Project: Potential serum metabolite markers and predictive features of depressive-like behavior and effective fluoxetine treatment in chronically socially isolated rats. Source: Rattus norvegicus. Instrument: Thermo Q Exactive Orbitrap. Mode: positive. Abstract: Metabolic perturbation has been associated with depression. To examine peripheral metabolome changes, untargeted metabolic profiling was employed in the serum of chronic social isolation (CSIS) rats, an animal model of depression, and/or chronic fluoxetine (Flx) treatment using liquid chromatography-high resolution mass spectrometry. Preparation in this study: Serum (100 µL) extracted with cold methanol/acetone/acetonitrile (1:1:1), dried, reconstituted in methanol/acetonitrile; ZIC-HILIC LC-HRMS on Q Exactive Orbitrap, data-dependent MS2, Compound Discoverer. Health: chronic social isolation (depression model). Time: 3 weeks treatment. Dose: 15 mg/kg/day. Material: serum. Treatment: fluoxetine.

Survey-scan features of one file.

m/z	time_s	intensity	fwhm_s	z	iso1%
113.0291	665	7.2e4	13	-	-
125.1072	665	6.8e4	13	-	-
151.0962	665	6.3e4	13	-	-
222.0853	665	6.0e4	20	-	-
380.2550	665	5.6e4	26	-	-
171.0760	668	7.1e5	13	-	-
198.0869	668	7.0e5	10	-	-
148.0965	668	5.8e5	10	-	-
442.1695	668	4.3e5	13	1	22
138.0546	668	2.8e5	26	-	-
142.0859	668	9.3e4	26	-	-
240.1052	668	8.7e4	23	-	-
96.0442	668	5.7e4	29	-	-
83.0706	668	4.8e4	26	-	-
127.0211	671	1.5e6	13	-	-
64.0158	671	1.5e6	20	-	-
86.0598	671	1.2e6	16	-	-
163.9774	671	6.4e5	13	-	-
161.0917	671	4.8e5	13	-	-
114.0547	671	4.5e5	13	-	-
398.0321	671	3.9e5	13	-	-
130.0495	671	3.1e5	16	-	-
68.0495	671	2.7e5	13	-	-
523.0464	671	2.6e5	13	-	-
173.0917	671	1.8e5	13	-	-
189.0997	671	9.4e4	13	-	-
79.0415	671	7.6e4	69	-	-
245.0794	675	1.5e6	13	-	-
105.0421	675	1.1e6	19	-	-
809.4510	675	1.1e6	13	-	-
84.0806	675	8.2e5	16	1	6
213.1228	675	7.5e5	16	-	-
162.0757	675	6.4e5	13	-	-
146.0808	675	5.9e5	19	-	-
130.0860	675	5.8e5	23	-	-
217.1179	675	5.5e5	10	-	-
520.3385	675	4.4e5	13	1	34
144.0651	675	3.6e5	13	-	-
129.1020	675	2.6e5	13	-	-
201.1229	675	2.0e5	13	-	-
174.0870	675	1.7e5	10	-	-
62.0601	675	1.6e5	26	-	-
195.1222	675	1.5e5	23	-	-
278.1229	675	1.1e5	16	-	-
224.0111	675	1.0e5	23	-	-
222.1134	675	9.2e4	26	-	-
133.0621	675	8.7e4	16	-	-
227.1381	675	7.3e4	16	-	-
82.0416	675	6.0e4	62	-	-
153.0656	675	5.8e4	23	-	-
180.0863	675	5.5e4	16	-	-
342.3356	675	5.4e4	23	-	-
131.0812	678	1.5e6	13	-	-
91.0517	678	1.2e6	13	-	-
496.3384	678	1.1e6	16	1	24
524.3698	678	5.3e5	16	1	35
72.0807	678	5.2e5	26	-	-
84.0442	678	4.7e5	10	-	-
112.0754	678	4.4e5	16	-	-
544.3383	678	3.3e5	13	1	34
97.0758	678	2.4e5	10	-	-
758.5659	678	2.3e5	16	1	49
98.0597	678	2.2e5	10	-	-
150.0579	678	2.0e5	55	-	-
522.3550	678	2.0e5	13	-	-
815.6963	678	1.4e5	13	-	-
127.0120	678	1.3e5	39	-	-
810.5962	678	1.2e5	10	1	63
782.5659	678	1.0e5	16	-	-
133.0604	678	9.0e4	23	-	-
124.0390	678	8.7e4	65	-	-
159.1205	678	7.8e4	19	-	-
787.6000	678	7.6e4	16	-	-
122.0962	678	6.0e4	29	-	-
328.3194	678	5.6e4	19	-	-
70.0651	681	6.4e5	19	-	-
61.0398	681	6.0e5	36	-	-
169.9854	681	4.7e5	19	-	-
120.0554	681	1.9e5	36	-	-
124.0999	681	1.2e5	164	-	-
132.0700	684	8.2e5	13	-	-
217.0664	684	2.3e5	19	-	-
81.0463	684	7.0e4	22	-	-
105.0466	687	7.7e5	10	-	-
64.0193	687	5.0e5	10	-	-
64.0116	687	2.3e5	29	-	-
64.0090	687	2.0e5	26	-	-
62.9859	687	1.8e5	26	-	-
105.0356	687	1.4e5	32	-	-
176.0294	687	1.3e5	32	-	-
199.9903	691	1.2e6	29	-	-
784.8640	691	1.0e6	29	1	17
805.3444	691	9.2e5	23	2	60
777.8559	691	8.3e5	16	-	-
743.8630	691	7.4e5	16	-	-
852.8516	691	7.0e5	29	-	-
771.3510	691	6.8e5	20	-	-
709.8696	691	6.7e5	16	-	-
873.3319	691	6.5e5	16	2	61
845.8433	691	6.0e5	20	-	-
